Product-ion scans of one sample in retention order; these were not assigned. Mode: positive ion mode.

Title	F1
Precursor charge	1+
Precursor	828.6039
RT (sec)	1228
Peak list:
811.6021|100,
309.2495|66,
810.6973|10,
643.5682|5,
353.2643|5,
441.3514|5,
629.6019|5,
812.2845|3,
767.5587|3,
335.2902|2

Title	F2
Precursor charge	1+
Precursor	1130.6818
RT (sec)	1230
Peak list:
713.4711|100,
913.6074|97,
513.3713|87,
855.5297|79,
655.3954|75,
455.2669|63,
313.2054|56,
255.1278|31,
401.2039|28,
601.3760|22,
1041.7574|20,
801.5046|13,
729.4174|11,
841.5618|10

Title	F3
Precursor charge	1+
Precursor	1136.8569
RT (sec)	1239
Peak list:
1119.7540|100,
289.2541|29,
347.2596|26,
1101.6979|17,
405.3555|17,
291.2167|16,
1118.5365|15,
882.6344|15,
349.0680|13,
824.5398|11,
407.2938|10,
230.9762|10,
463.4172|9,
936.6313|9

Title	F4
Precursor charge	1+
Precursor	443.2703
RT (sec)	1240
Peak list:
387.2115|100,
425.3188|42,
288.2719|16,
426.2543|10,
424.3425|9,
388.1364|7,
386.2478|7,
369.1992|6,
237.1422|5,
407.4302|5,
289.2088|5,
397.3367|4,
415.3681|4,
270.2583|4

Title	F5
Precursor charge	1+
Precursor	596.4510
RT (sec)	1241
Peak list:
337.1861|100,
281.1075|22,
414.2352|7,
578.3354|5,
141.0052|3,
304.2695|3,
579.3581|3,
237.0805|3,
293.1599|2

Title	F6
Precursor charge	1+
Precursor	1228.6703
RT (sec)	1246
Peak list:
987.5916|100,
833.4967|90,
1117.7065|86,
549.2886|37,
703.3527|33,
419.2192|25,
853.5901|20,
1077.6311|14,
1212.0015|12,
609.3815|7,
1117.0695|7,
569.4011|6,
1210.9694|5,
793.5300|4

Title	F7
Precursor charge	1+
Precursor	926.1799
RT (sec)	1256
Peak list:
552.1544|100,
570.1155|13,
909.1127|11,
339.9679|10,
524.2303|3,
665.5498|3

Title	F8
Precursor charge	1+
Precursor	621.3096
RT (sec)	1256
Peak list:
621.3104|100,
565.2476|71,
433.1537|19,
283.1093|3,
509.1853|2

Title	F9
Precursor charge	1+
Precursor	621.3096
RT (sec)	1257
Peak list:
565.2735|100,
566.2621|22,
603.5167|6,
604.4151|4,
415.1400|2

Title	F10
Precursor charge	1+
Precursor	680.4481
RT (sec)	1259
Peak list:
184.0411|100,
663.4289|17,
662.4811|11,
177.0267|9,
178.0358|6,
624.3956|2,
495.4108|2,
645.3194|2

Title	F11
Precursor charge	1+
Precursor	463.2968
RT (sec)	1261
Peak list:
407.2338|100,
445.3089|60,
389.2349|60,
446.2981|6,
393.1849|6,
351.1796|5,
417.3784|4,
427.3055|4,
333.2865|3,
197.0157|3,
403.3306|2

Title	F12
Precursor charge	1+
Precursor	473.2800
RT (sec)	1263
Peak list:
389.2579|100,
311.1570|32,
417.2236|25,
455.3024|25,
399.2304|9,
323.1513|6,
163.0960|3,
151.1228|2,
365.2260|2

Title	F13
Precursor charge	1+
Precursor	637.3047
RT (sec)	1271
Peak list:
581.2421|100,
184.0732|67,
525.1799|57,
393.0855|18,
337.0233|10,
469.1169|9,
259.1690|6,
637.3052|6,
185.0769|4,
201.1118|3

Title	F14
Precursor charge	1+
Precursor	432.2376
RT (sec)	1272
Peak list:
403.3172|100,
279.1563|60,
331.2231|55,
376.2111|35,
404.3210|34,
270.2790|32,
171.1378|31,
375.2070|30,
249.1459|28,
349.2346|25,
175.0056|23,
172.1414|21,
271.2817|19,
332.2265|19

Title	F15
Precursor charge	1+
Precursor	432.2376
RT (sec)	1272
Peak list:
415.2155|100,
414.2786|46,
376.2000|37,
403.3324|35,
375.2157|25,
319.1249|24,
320.1145|16,
404.3393|16,
320.8911|16,
305.1249|15,
413.3363|15,
279.0842|14,
361.2029|14,
306.1846|13

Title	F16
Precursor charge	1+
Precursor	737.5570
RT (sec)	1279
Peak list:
719.5532|100,
720.5296|85,
726.0895|42,
263.2375|40,
528.5884|32,
628.7820|30,
639.6973|23,
701.4692|17,
646.1172|16,
552.5238|13,
652.7950|12,
255.3023|12,
453.2050|11,
710.1233|11

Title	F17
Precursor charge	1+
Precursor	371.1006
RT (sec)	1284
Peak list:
356.0976|100,
316.1885|30,
315.1976|28,
354.3120|14,
355.2265|9,
353.2912|7,
313.2002|4,
314.2755|3,
288.3372|3,
257.2156|2

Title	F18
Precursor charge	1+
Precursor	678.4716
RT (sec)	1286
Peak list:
183.9936|100,
661.4125|73,
660.5526|13,
177.0119|11,
670.0065|5,
227.0940|3,
257.1808|3,
618.4514|3,
184.8811|2,
496.4257|2

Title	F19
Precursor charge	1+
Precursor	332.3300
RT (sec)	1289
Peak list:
332.3252|100,
240.2475|47,
122.0379|19,
284.2604|16,
314.2795|15,
315.2377|4,
313.2403|3,
270.2360|3,
276.2452|2,
275.1273|2,
136.1275|2,
296.3502|2,
271.2591|1,
241.1837|1

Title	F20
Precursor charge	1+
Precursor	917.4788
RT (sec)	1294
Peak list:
847.4832|100,
899.5547|26,
873.6942|23,
657.6020|11,
900.5773|11,
888.3267|6,
835.5813|5

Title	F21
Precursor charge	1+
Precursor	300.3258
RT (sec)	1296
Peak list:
282.2474|100,
244.1748|79,
272.2646|13,
282.9810|9,
177.0993|4,
254.2598|3,
164.1027|3

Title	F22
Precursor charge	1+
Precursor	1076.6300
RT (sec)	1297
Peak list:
835.5124|100,
834.5031|51,
513.4013|22,
913.6518|22,
713.5600|20,
801.4675|17,
550.3765|15,
1059.6152|14,
551.4177|14,
1058.6118|14,
1041.6904|13,
549.3431|12,
833.6011|12,
601.3682|11

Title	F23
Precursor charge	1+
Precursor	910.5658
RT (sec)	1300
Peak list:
650.5718|100,
781.4479|69,
725.3953|61,
837.5270|34,
875.5917|26,
892.6213|25,
819.6649|22,
763.5528|20,
283.0685|16,
649.6108|15,
836.8837|11,
309.3793|10,
707.4716|9,
509.3038|8

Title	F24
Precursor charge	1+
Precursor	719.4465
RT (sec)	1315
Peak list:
488.2395|100,
184.0730|60,
176.1193|46,
340.1874|35,
432.1770|30,
544.3020|26,
219.1740|26,
470.2293|19,
526.2926|15,
267.1223|14,
232.1817|11,
371.1616|11,
368.1678|9,
185.0768|7

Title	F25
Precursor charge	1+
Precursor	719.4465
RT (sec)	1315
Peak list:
544.3108|100,
488.2409|23,
600.3791|21,
534.1968|18,
516.2352|13,
656.4413|9,
478.1435|6,
544.9666|5,
590.1907|5,
368.1529|4,
689.2838|4,
366.1907|3,
701.4896|3,
184.0174|3

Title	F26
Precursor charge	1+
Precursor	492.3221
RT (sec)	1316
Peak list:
345.2395|100,
391.2808|94,
445.3289|72,
392.2834|49,
446.3316|39,
126.0217|37,
346.2427|34,
210.1843|30,
380.1695|28,
264.2682|23,
362.1604|21,
436.2343|19,
295.3109|17,
454.2946|15

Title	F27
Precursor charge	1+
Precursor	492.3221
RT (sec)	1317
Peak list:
475.3002|100,
483.4588|78,
436.2373|51,
474.4550|36,
445.3263|19,
435.2337|11,
446.3287|10,
419.2229|9,
454.3676|7,
418.3171|6,
473.4759|6,
391.2989|6,
475.9156|6,
457.3148|4

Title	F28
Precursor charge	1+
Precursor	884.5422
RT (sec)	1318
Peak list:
866.7157|100,
624.5576|39,
867.5793|23,
767.1302|13,
766.4495|10,
510.2272|8,
849.5698|8,
746.2789|8,
699.4544|7,
666.7394|7,
747.1494|6,
313.2834|6,
848.4297|6,
737.5077|6

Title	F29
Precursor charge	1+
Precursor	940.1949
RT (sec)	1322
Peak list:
566.1533|100,
584.1456|16,
923.1426|10,
339.9820|10,
566.7614|5,
538.1267|2

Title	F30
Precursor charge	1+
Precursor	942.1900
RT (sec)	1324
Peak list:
568.1962|100,
566.1895|67,
567.1904|26,
925.1122|21,
586.1556|15,
584.1854|13,
339.9951|9,
341.9863|6,
681.6652|5,
585.2228|4,
923.8025|3,
682.6272|3,
341.0131|3

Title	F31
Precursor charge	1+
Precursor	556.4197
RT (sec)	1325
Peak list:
297.1619|100,
270.2718|90,
539.4514|27,
374.2220|9,
538.4214|8,
241.0819|5,
415.2548|4,
197.0463|4,
500.3771|4,
304.2743|3,
169.0675|3,
286.2517|2,
251.1441|2

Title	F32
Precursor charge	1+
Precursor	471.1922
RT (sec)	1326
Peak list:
212.0578|100,
454.1882|98,
224.0462|55,
397.2773|24,
456.1757|23,
453.4341|21,
398.2995|11,
415.2293|10,
270.2451|10,
366.1509|10,
246.0901|8,
225.0138|8,
452.3388|8,
248.1302|7

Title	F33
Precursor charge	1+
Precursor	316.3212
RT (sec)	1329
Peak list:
270.3070|100,
298.3719|42,
106.1082|19,
260.2599|8,
254.2926|7,
297.2932|6,
241.0602|4,
259.3036|3,
109.1192|3,
301.2956|2

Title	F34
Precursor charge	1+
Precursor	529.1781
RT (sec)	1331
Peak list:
512.1785|100,
473.3003|29,
511.5429|23,
340.0031|11,
155.0671|8,
455.3492|7,
510.3958|7,
387.3167|4,
332.3156|3,
328.3943|3,
329.2182|2,
388.3809|2

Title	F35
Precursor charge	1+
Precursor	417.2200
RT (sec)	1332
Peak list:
361.1698|100,
389.2487|88,
399.2778|27,
129.0672|21,
408.4372|9,
311.1570|8,
297.1374|8,
347.1740|8,
375.1980|6,
304.9962|5,
323.1366|4,
296.2517|4,
119.0672|3,
121.0851|3

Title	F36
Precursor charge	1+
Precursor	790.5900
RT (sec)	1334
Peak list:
605.6134|100,
773.6432|65,
772.6216|11,
729.5609|2

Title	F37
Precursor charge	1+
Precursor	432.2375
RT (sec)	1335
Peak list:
415.2219|100,
171.0846|72,
414.2754|50,
172.0688|44,
273.1800|33,
361.2704|29,
329.2128|25,
413.4242|19,
315.2820|18,
330.2447|16,
385.4620|15,
147.0547|14,
376.3502|13,
321.0154|12

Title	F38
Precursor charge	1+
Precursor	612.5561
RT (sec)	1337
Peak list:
595.5373|100,
594.3604|42,
357.0640|27,
596.9308|21,
603.9639|17,
355.0508|15,
356.1238|11,
556.4100|11,
577.3899|9,
471.4530|6,
227.1927|6,
576.6671|5,
542.3715|5,
416.3199|4

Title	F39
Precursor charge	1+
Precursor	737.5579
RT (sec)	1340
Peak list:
719.4855|100,
263.2197|50,
720.5358|44,
728.7138|22,
639.5864|20,
552.5197|18,
707.4297|17,
227.1744|16,
701.5843|15,
396.9687|14,
471.2119|13,
702.4330|12,
475.3163|12,
495.4514|11

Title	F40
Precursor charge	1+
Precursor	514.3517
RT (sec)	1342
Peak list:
270.2786|100,
270.2062|19,
271.2823|18,
288.2893|17,
399.3220|11,
443.3484|9,
361.2701|6,
145.0494|6,
133.0858|4,
317.2449|4,
233.1513|3,
444.3526|3,
298.3097|3,
315.2280|3

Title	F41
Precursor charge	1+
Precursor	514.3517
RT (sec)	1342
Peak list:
441.2373|100,
497.3287|43,
505.4785|42,
270.2160|35,
496.4055|21,
271.2642|10,
458.2706|8,
288.2562|7,
495.4785|7,
443.3221|7,
385.1456|6,
423.8710|4,
399.3280|4,
479.3165|3

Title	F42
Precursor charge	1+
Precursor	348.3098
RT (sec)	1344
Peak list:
331.2636|100,
256.2607|77,
163.8968|53,
256.2312|51,
133.0846|51,
151.0954|50,
153.0284|45,
288.6854|45

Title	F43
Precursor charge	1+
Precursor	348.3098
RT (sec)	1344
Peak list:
330.2738|100,
151.0377|90,
331.2283|58,
278.1856|57,
292.1736|44,
152.1201|41,
286.3294|29,
291.1154|28,
277.2119|27,
260.1682|22,
132.9530|21,
89.0916|21,
222.1570|17,
313.3074|15

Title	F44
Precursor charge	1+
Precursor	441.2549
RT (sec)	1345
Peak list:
385.1927|100,
329.1302|12,
339.2312|3,
423.2885|3,
288.2894|2

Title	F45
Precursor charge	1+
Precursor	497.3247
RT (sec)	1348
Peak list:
441.2365|100,
479.3639|73,
480.3710|26,
497.3297|23,
451.3237|12,
461.1750|10,
478.4318|9,
381.2081|8,
367.2267|7,
442.2311|7,
440.3450|5,
342.2553|5,
453.3450|4,
303.1873|4

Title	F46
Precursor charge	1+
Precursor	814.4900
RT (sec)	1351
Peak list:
629.5910|100,
797.6014|46,
549.3549|25,
796.6976|14,
628.5904|6,
184.0154|6,
573.3279|4,
627.5859|4,
795.7576|3,
673.6167|3,
778.5874|2,
699.4826|2

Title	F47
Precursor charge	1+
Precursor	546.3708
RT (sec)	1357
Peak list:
529.4054|100,
528.4441|45,
249.0779|18,
511.3737|11,
177.0203|9,
510.4835|6,
490.3040|5,
313.2524|4,
487.2835|4,
403.3272|4,
277.9713|4,
527.4907|3,
518.3600|3,
459.3129|3

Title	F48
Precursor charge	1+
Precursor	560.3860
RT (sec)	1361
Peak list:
543.3661|100,
542.4160|53,
343.1213|23,
525.4021|23,
419.3699|17,
417.2720|12,
504.3529|10,
551.5344|9,
490.3913|9,
397.2992|8,
445.3369|8,
489.3058|8,
413.3709|7,
469.2318|7

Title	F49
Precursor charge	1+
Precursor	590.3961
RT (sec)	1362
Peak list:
573.4412|100,
132.0640|32,
177.0525|23,
572.4661|18,
555.3639|8,
447.3642|5,
380.3755|4,
534.3027|4,
392.3506|4,
560.4543|4,
581.7543|4,
449.3578|3,
427.4662|3,
381.3670|3

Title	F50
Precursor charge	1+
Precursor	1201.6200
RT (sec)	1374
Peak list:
1201.6199|100,
233.1504|26,
135.0802|13,
209.1156|9,
163.0721|8,
247.1666|7,
221.1164|6,
325.1794|5,
173.0954|4,
1131.5565|3,
133.0640|3,
235.1676|3,
337.1805|3,
460.5068|2

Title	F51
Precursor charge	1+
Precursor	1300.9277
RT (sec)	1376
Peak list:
1283.9442|100,
1300.9327|12,
341.2863|7,
385.3022|6,
1239.9460|4,
1031.7368|4,
529.3542|3,
573.3373|3,
705.4823|3,
1196.0085|3,
353.2477|3,
617.4367|3,
397.2574|3,
485.3520|3

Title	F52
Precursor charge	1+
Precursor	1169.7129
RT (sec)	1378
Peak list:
1151.7557|100,
698.5853|48,
860.7297|30,
536.6215|27,
1152.7280|11,
878.7589|8,
716.7472|7,
518.6838|6,
1134.6947|5,
1082.7042|5,
385.2485|4,
1081.7607|4,
1113.7211|3,
946.7775|3

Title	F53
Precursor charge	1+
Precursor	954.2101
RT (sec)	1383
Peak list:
580.1763|100,
598.1774|16,
937.1656|11,
339.9711|8,
580.8474|4,
552.1762|3

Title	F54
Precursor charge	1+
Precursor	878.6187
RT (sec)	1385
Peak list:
860.6027|100,
536.5277|27,
619.4998|25,
861.5024|17,
282.8965|9,
554.5841|5,
693.6178|4,
698.5418|3,
518.5264|3,
597.6594|3,
737.5138|3,
843.6155|3,
618.6611|2,
506.5298|2

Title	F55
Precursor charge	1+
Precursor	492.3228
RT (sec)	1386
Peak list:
475.2967|100,
474.3551|28,
436.2650|26,
483.4999|15,
210.1452|10,
476.0427|5,
435.2671|5,
454.2843|4,
227.1459|4,
457.3339|4,
211.1894|4,
418.2644|3,
419.2448|3,
456.2417|2

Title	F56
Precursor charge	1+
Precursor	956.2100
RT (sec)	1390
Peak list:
582.1996|100,
580.1880|66,
581.2294|32,
939.1475|17,
600.1815|14,
339.9674|11,
598.1304|11,
342.0297|5,
599.2868|5,
695.6194|3,
938.0625|3,
554.1871|3,
696.5312|3

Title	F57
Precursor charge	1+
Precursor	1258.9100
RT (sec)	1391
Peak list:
1241.9738|100,
1240.9957|5,
386.4520|3,
341.2734|3,
309.1916|3,
1197.8978|3,
989.6736|2,
342.3173|2

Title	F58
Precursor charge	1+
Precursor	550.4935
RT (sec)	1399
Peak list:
353.3677|100,
243.1888|60,
198.1474|21,
308.2764|15,
226.1632|7,
532.4735|5,
392.2948|3,
336.3355|3,
184.0283|3,
533.4009|2

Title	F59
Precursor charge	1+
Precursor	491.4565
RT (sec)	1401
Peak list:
210.1899|100,
474.4619|58,
227.2104|38,
435.2675|10,
473.4209|5,
475.1161|3

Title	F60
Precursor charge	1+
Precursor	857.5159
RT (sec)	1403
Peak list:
199.1690|100,
227.2002|99,
184.0730|41,
313.2736|28,
341.2464|20,
228.2035|13,
200.1725|11,
285.2213|10,
267.2104|10,
597.4885|10,
283.0194|7,
259.1697|4,
95.0857|4,
243.2111|3

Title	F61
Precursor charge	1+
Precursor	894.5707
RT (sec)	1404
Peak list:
709.3283|100,
765.3755|79,
653.2913|47,
747.4474|24,
691.3627|13,
597.2454|10,
803.5103|7,
859.5013|7,
821.4059|7,
543.3194|5,
710.0098|4,
876.5395|4,
635.3248|3,
527.3151|2

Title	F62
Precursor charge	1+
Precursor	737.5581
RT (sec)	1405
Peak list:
719.5527|100,
720.4874|58,
737.5612|56,
263.2278|48,
639.5820|33,
707.4724|32,
728.4687|30,
701.5623|22,
552.5421|18,
475.3700|15,
255.1962|14,
601.5972|13,
184.0144|12,
702.6745|12

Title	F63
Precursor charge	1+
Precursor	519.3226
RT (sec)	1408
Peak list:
407.1976|100,
347.1768|39,
291.1142|30,
351.1350|28,
329.1661|13,
463.2601|12,
333.1245|9,
385.2285|9,
235.0517|6,
389.1873|6,
264.2684|6,
315.1146|5,
441.2906|4,
277.0622|4

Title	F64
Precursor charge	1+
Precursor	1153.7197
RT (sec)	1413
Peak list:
1135.7905|100,
844.6440|35,
520.6741|26,
846.7264|25,
888.3669|16,
700.8029|16,
1137.4641|13,
1148.2180|13,
466.4115|12,
862.5707|11,
1033.3412|11,
845.7609|11,
1117.6523|9,
503.4838|9

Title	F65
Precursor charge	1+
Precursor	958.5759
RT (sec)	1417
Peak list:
940.7295|100,
941.6428|44,
698.6893|30,
948.5071|18,
817.7145|15,
697.7619|14,
759.3870|13,
393.0534|12,
922.8415|10,
684.4188|9,
888.9647|9,
541.6326|8,
755.7302|8,
502.4666|8

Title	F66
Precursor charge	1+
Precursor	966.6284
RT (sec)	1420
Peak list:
837.5414|100,
893.5632|83,
875.5733|40,
819.5267|33,
931.6475|24,
949.6832|13,
948.7393|5,
671.5402|3,
599.4243|3,
543.3867|2

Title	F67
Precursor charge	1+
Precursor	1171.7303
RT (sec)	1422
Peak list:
1153.8782|100,
1154.8994|34,
556.5404|18,
718.6955|8,
538.6239|6,
1152.9412|4,
385.2772|4,
880.5894|3,
1109.9030|3,
341.3972|2,
342.3645|2

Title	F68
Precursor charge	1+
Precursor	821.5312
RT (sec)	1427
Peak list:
339.2890|100,
184.0729|39,
385.2728|21,
311.2358|19,
219.1739|11,
293.2272|9,
269.2268|8,
121.1007|6,
265.2563|5,
649.5103|5,
483.2515|5,
403.2819|5,
129.0542|5,
95.0854|5

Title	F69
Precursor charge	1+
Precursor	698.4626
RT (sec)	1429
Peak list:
264.2680|100,
311.2942|63,
184.0731|36,
252.2670|17,
119.0852|12,
518.4903|12,
282.2755|10,
520.5233|8,
227.2001|6,
102.0251|5,
612.8928|5,
610.6890|5,
325.2169|5,
288.0193|4

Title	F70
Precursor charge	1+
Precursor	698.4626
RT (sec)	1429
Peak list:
625.3349|100,
681.4870|99,
518.4980|63,
536.5255|34,
680.5452|31,
311.3303|14,
607.3451|14,
663.5024|12,
569.4091|10,
698.4564|9,
600.5711|8,
520.5258|7,
668.5624|7,
264.2061|5

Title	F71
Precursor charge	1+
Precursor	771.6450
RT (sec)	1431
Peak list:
753.5070|100,
459.2382|50,
460.2812|43,
754.4852|36,
433.1884|30,
432.2863|19,
244.1825|18,
431.3143|17,
461.3098|17,
599.6064|17,
184.0709|17,
673.5620|15,
637.4960|13,
735.5934|12

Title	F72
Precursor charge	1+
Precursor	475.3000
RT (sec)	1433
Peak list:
363.1708|100,
419.2301|82,
307.1091|45,
362.1591|12,
475.2935|12,
418.2215|12,
251.0465|7,
320.3297|6,
321.3333|5,
415.3169|4,
195.1382|4,
361.1566|3,
135.0802|3,
306.0960|3

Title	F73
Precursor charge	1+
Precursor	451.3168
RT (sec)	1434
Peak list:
351.2055|100,
415.3174|95,
100.1121|26,
381.2163|24,
315.2287|15,
233.1533|12,
421.2840|10,
306.2787|9,
299.1199|7,
433.2823|7,
219.1742|7,
296.3216|6,
369.1912|6,
345.2400|6

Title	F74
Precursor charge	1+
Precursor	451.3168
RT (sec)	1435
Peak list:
415.3237|100,
351.2136|64,
381.2114|45,
433.3302|44,
395.2570|29,
369.2068|14,
394.2621|12,
421.3010|12,
377.3353|12,
413.2982|10,
432.4757|9,
434.2842|8,
233.1309|7,
339.2080|6

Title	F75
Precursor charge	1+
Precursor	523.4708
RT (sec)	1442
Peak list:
506.4448|100,
505.4316|55,
504.4908|32,
270.2359|19,
308.2666|17,
198.0829|17,
239.1660|7,
211.1552|6,
254.1914|6,
256.2175|5,
215.0983|5,
309.2516|5,
467.2734|4,
281.1658|4

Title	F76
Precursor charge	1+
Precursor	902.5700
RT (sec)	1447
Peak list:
884.8140|100,
885.8051|47,
866.5551|23,
642.5358|16,
685.4674|14,
646.3919|12,
307.3049|11,
765.1330|10,
868.5347|10,
717.6190|10,
867.7038|9,
585.4419|8,
624.6293|8,
471.2945|8

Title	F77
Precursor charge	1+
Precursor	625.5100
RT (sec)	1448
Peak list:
337.1831|100,
314.2635|46,
313.2627|41,
281.1223|28,
338.2023|25,
368.2684|13,
239.1779|12,
339.2695|11,
315.2423|10,
341.2775|9,
240.1817|9,
141.0198|8,
171.0600|7,
201.1109|7

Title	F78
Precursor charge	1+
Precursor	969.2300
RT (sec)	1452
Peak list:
595.2105|100,
594.2772|37,
613.2274|17,
952.2864|10,
340.0014|9,
612.2780|7,
595.9101|5,
340.9965|3,
951.6364|2

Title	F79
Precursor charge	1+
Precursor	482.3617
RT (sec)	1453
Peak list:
465.3681|100,
464.4610|21,
409.2967|13,
259.1596|8,
426.2961|5

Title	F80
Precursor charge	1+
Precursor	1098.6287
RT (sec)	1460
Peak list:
833.5270|100,
857.5209|37,
549.3602|35,
289.1345|12,
983.6118|10,
909.5080|10,
573.3626|10,
793.4377|10,
1081.7434|6,
741.4879|5,
777.5596|5,
965.7244|3,
759.4123|3,
609.3469|3

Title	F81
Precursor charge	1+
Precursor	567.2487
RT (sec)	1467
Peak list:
550.1951|100,
321.9871|22,
211.1687|21,
279.1273|6,
548.7951|4

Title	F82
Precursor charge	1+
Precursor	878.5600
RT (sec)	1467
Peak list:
860.6211|100,
861.6769|35,
510.5302|29,
693.5835|20,
844.6226|18,
599.6705|14,
842.6788|14,
594.6978|12,
640.5645|11,
286.9005|10,
184.0678|10,
577.5891|8,
749.5040|8,
800.9811|8

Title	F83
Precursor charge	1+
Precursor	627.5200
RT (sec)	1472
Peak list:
340.2713|100,
339.2798|74,
341.2721|51,
269.1925|7,
270.1854|7,
314.2446|5,
203.1078|5,
370.2694|4,
313.2480|4,
171.0462|3,
201.1148|3,
204.1255|3,
185.0797|3,
369.2665|3

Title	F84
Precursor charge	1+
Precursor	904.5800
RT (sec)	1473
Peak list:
887.6860|100,
886.6262|63,
904.5789|35,
286.9646|30,
766.9622|12,
869.6866|10,
644.5651|9,
848.6219|9,
868.7018|8,
635.3181|7,
287.9535|7,
666.2853|7,
860.2919|7,
503.1901|6

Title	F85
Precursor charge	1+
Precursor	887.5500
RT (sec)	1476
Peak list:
184.0729|100,
627.5231|17,
370.2809|6,
371.2841|5,
369.2781|4,
625.5265|4,
339.2906|3,
340.2910|3,
185.0778|3,
626.5193|3,
283.0184|3,
314.2494|3,
313.2504|3,
313.2729|3

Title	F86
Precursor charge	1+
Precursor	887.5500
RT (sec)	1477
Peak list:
627.5782|100,
626.5944|28,
625.5786|19,
869.5475|14,
370.2784|4,
870.4940|3,
369.3047|2,
340.3243|2,
339.3441|2

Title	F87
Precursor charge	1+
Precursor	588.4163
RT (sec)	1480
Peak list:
132.0362|100,
571.3354|75,
570.3198|39,
553.4100|24,
425.2959|17,
579.5839|16,
420.3391|13,
421.2911|13,
532.3880|11,
441.3788|11,
552.4506|8,
313.3013|8,
341.3476|7,
286.3303|6

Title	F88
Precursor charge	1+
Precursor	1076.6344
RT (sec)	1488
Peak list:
913.6454|100,
713.5258|80,
513.3986|71,
601.3801|60,
801.4957|56,
1041.7194|52,
401.2632|43,
313.2136|43,
729.4878|25,
929.6201|24,
529.3209|11,
255.1352|11,
1058.7328|7,
1059.7207|6

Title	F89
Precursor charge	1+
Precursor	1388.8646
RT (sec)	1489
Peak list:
913.5778|100,
513.3637|84,
713.5436|75,
1113.7139|73,
313.2478|34,
401.1924|16,
1041.6644|10,
1241.8097|9,
455.3399|8,
601.4155|7,
655.4046|6,
714.3640|5,
729.4327|4,
841.6656|3

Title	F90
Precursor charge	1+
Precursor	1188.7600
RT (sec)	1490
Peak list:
713.4481|100,
513.3521|96,
913.5712|92,
313.2023|65,
401.1907|14,
1041.6481|11,
841.5219|8,
601.3427|7,
455.2455|6,
255.0789|5,
714.1699|4,
914.2519|3,
529.3112|3,
641.4565|3

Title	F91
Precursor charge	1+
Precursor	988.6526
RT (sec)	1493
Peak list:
513.3741|100,
713.4839|86,
313.2239|70,
841.5724|10,
401.2435|9,
255.1341|5,
313.8336|3,
641.4393|3,
971.7511|3,
601.3519|3

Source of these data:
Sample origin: Homo sapiens
Instrument: LTQ Orbitrap Velos
Preparation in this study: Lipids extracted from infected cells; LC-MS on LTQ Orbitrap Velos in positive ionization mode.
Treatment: icSARS-CoV infection
Method: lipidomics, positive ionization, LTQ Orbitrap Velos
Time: 48 h post-infection
Strain: 2B4
Material: cells
Dose: MOI 5
Dataset: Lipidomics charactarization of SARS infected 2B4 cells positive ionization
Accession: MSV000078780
